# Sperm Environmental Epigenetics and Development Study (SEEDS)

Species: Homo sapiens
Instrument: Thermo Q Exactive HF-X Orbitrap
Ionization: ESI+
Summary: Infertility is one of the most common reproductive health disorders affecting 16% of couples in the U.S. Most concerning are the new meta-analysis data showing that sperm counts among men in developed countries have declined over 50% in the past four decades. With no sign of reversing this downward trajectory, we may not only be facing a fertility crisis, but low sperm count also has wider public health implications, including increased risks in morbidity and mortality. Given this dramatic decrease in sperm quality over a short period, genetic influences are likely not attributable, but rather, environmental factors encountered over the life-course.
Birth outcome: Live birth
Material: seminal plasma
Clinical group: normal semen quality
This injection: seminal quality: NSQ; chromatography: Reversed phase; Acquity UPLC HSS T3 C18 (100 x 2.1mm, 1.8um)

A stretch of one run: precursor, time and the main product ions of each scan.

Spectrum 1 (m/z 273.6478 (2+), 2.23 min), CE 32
72.0809,28
84.0807,12
121.0279,5
129.1023,100
130.1054,4
157.0968,10
176.0914,7
239.1490,12
240.1342,14
372.1881,10
373.1722,13
390.1955,5

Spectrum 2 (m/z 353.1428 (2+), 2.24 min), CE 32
51.3353,37
70.0287,68
72.0813,37
84.0810,80
110.0719,48
129.1028,56
185.2007,39
201.6929,42
246.3150,41
334.1300,44
343.1385,75
353.1476,43
368.9978,43
683.2993,100

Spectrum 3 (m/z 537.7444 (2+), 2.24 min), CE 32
84.0444,36
84.0807,33
101.0714,39
129.1027,95
181.0611,26
186.1230,28
227.0670,23
261.1540,23
355.1232,20
445.2436,45
528.7394,100
529.2429,50
537.7464,43
703.3295,21

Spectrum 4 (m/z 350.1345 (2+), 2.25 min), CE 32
84.0806,14
170.5685,8
226.1027,36
226.5967,22
235.1089,13
247.1091,12
274.6096,8
275.1034,8
283.6154,47
284.1100,42
292.6212,56
293.1223,14
341.6209,17
350.1346,100

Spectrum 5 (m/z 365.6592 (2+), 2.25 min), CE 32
70.0289,26
70.0653,100
87.0553,50
88.0394,27
112.0867,10
116.0706,76
185.0550,21
196.0622,10
255.1090,13
272.1352,10
386.2160,14
387.1631,9
501.2396,35
616.2587,12

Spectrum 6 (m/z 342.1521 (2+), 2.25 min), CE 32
72.0808,31
84.0439,9
84.0811,13
101.0713,16
129.1020,35
239.1507,15
240.1346,16
262.1412,15
272.1241,10
284.6362,9
333.6378,10
334.1369,8
342.1513,100
661.3121,26

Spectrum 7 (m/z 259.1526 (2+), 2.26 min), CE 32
84.0444,80
84.0806,44
86.0962,24
102.0545,29
130.0504,24
130.0860,29
136.9317,28
146.0269,100
148.0598,26
154.9409,26
197.1288,32
213.0688,28
241.0828,28
250.1479,27

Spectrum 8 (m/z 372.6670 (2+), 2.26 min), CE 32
70.0654,31
83.0604,10
84.0445,14
84.0809,23
87.0554,12
116.0705,22
120.0809,12
129.1024,100
154.0497,25
222.1241,14
239.1502,21
240.1340,43
308.0898,10
336.0845,19

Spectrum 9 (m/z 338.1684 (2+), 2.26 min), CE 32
72.0809,87
84.0444,100
84.0810,65
102.0553,33
110.0714,53
129.1022,94
130.0871,43
147.1133,63
257.1614,23
258.1456,90
322.8333,19
338.1716,20
355.1638,50
431.2671,28

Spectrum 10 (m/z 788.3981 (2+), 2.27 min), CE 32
110.0717,9
120.0808,11
129.1025,29
216.1345,4
222.1237,3
240.1356,3
291.1685,3
378.1960,4
576.2795,3
707.3647,3
707.8461,3
779.4025,7
779.8743,4
788.3909,100

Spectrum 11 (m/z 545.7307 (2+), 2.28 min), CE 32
84.0445,13
84.0809,20
101.0710,10
110.0714,39
129.1023,25
167.0928,7
195.0875,15
227.0662,6
276.1554,10
355.1249,6
472.2046,17
472.7052,7
536.7266,9
545.7316,100

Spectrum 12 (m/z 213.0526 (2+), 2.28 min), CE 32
70.0652,32
84.0444,100
102.0549,19
110.0714,60
130.0498,22
144.9975,72
151.1229,24
183.9113,22
184.9800,18
185.0285,51
190.5429,16
194.9401,21
223.0417,18
269.0447,37

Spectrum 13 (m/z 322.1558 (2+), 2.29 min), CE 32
70.0289,20
72.0810,32
84.0809,21
127.0510,26
129.1023,69
134.0445,11
215.9945,10
226.1189,100
227.1212,10
239.1514,11
240.1337,27
372.1852,13
373.1731,33
390.1982,11

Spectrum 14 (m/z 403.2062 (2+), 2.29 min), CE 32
72.0811,23
74.0600,68
84.0445,87
84.0811,33
101.0712,29
102.0549,23
119.0817,52
129.1022,47
130.0501,87
147.0764,100
230.1137,42
234.1094,30
403.2112,38
576.2985,34

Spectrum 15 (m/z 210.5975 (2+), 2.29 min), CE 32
74.0603,41
84.0450,52
86.0964,37
88.9526,37
110.0714,40
143.0023,33
149.9615,43
156.0769,87
164.1068,71
183.9121,33
193.0015,37
194.9408,100
212.9528,46
229.0016,82

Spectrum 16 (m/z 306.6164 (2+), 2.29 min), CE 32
68.0942,17
84.0446,62
110.0718,100
140.0027,40
148.6087,19
151.6534,19
154.0502,65
156.0761,46
158.0133,27
200.0234,43
267.1092,32
280.0882,33
323.3922,20

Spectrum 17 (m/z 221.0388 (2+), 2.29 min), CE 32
56.9651,12
84.0444,100
84.9600,48
104.1077,27
110.0719,14
115.0074,20
161.0116,27
174.9899,11
179.0228,49
189.0052,46
197.0352,11
207.0183,43
284.0351,13
286.0520,16

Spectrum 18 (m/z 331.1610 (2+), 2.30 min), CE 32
70.0288,44
72.0808,68
84.0810,21
129.1024,100
145.0598,20
173.0563,20
226.1184,41
239.1511,22
240.1343,28
262.1401,25
372.1897,20
373.1752,37
390.1947,18
546.2814,14

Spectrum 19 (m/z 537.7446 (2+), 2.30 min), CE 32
84.0445,44
84.0808,27
101.0711,35
129.1024,86
181.0605,24
186.1235,26
226.0811,21
227.0659,23
244.0923,20
261.1558,21
445.2416,41
528.7385,100
529.2375,44
537.7411,41

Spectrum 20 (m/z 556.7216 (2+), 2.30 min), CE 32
84.0444,4
84.0808,9
101.0711,3
110.0714,16
129.1022,8
195.0877,4
276.1537,3
345.1653,3
483.1952,14
483.6982,5
492.2086,7
547.7180,7
548.2150,5
556.7220,100

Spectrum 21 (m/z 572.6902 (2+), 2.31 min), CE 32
84.0445,18
84.0808,36
110.0715,40
129.1023,44
167.0927,15
276.1546,21
358.0687,19
421.1188,16
499.1635,28
520.6851,88
521.1871,41
563.6841,29
564.1868,18
572.6905,100

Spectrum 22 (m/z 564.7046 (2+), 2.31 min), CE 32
84.0809,7
110.0714,11
249.5982,11
314.1187,4
369.6360,6
378.1503,6
378.6414,5
482.1730,6
491.1787,31
491.6783,14
500.1838,10
555.6997,10
556.1973,6
564.7048,100

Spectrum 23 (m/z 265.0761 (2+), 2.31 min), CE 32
84.0443,55
136.0770,27
147.0766,33
170.9962,24
183.1214,81
187.1169,35
199.1147,22
201.1327,45
204.0491,25
213.0523,91
229.1273,92
247.1362,86
269.0438,44
283.0324,100

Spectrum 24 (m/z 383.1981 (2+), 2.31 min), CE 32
72.0809,25
84.0444,100
84.0808,39
88.0393,12
102.0551,17
110.0716,30
129.1022,41
136.0759,24
181.0609,22
195.0867,14
227.0663,16
235.1451,12
276.1552,13
301.4366,27

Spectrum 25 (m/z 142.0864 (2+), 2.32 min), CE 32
70.0651,7
82.0650,16
86.0601,8
96.0446,11
96.0808,19
97.0283,7
98.9590,8
110.0708,6
114.0908,12
124.0521,7
124.0761,11
125.0234,11
128.9869,6
142.0866,100

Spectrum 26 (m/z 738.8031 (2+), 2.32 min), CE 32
110.0713,16
129.1025,9
130.0501,5
147.0766,9
195.0864,6
276.1559,5
472.2040,10
536.7275,5
545.7313,100
546.2322,30
1090.4520,9

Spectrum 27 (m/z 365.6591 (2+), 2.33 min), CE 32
70.0652,55
84.0444,100
84.0809,28
87.0552,30
88.0393,24
102.0547,15
110.0715,60
116.0706,40
129.1020,24
181.0608,23
195.0865,18
359.1500,23
425.1891,21
501.2392,18

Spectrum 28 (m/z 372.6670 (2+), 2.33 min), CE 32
70.0652,100
84.0444,21
87.0552,41
88.0394,29
102.0552,20
116.0707,73
196.0604,10
199.0720,13
216.0984,21
244.0924,10
326.1225,14
355.6417,22
386.2173,15
501.2414,33

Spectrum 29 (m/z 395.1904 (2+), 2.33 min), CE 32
72.0809,29
84.0444,55
84.0808,38
101.0709,18
102.0550,25
120.0808,38
129.1023,100
226.0756,20
239.1505,24
240.1342,33
262.1401,32
337.1508,63
372.1877,20
373.1723,36

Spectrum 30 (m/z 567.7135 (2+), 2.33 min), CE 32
84.0447,3
454.6853,4
482.2265,3
494.1882,9
494.6889,5
503.1932,3
540.6758,3
557.7130,4
558.7079,4
567.7128,100
629.2877,5
965.3901,4
1112.4337,8
1113.4316,3
